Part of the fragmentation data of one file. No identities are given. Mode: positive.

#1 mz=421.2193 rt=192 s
m/z	Abund
203.0516	14
215.9089	16
271.1742	3
372.1542	3
421.2193	100

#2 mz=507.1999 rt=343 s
m/z	Abund
91.9878	2
109.8805	2
266.0538	26
304.2637	2
307.1418	46
435.1773	8
475.2087	7
507.1948	100

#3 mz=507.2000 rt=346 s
m/z	Abund
60.9883	4
69.0687	5
70.0125	4
78.9153	4
266.0540	29
304.2563	6
307.1410	42
384.4398	6
507.1982	100

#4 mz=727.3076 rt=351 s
m/z	Abund
174.0266	4
175.0365	100
257.8091	3
304.2533	7
367.1509	7
379.1495	4
395.1839	39
545.2157	6
547.2345	8
727.3102	61

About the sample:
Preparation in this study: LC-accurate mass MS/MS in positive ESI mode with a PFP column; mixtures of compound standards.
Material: mixture of reference compounds (metabolites and exposome chemicals)
Run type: standard
Method: positive ESI, PFP column
Dataset: 2022 CASMI Contest - Raw Data
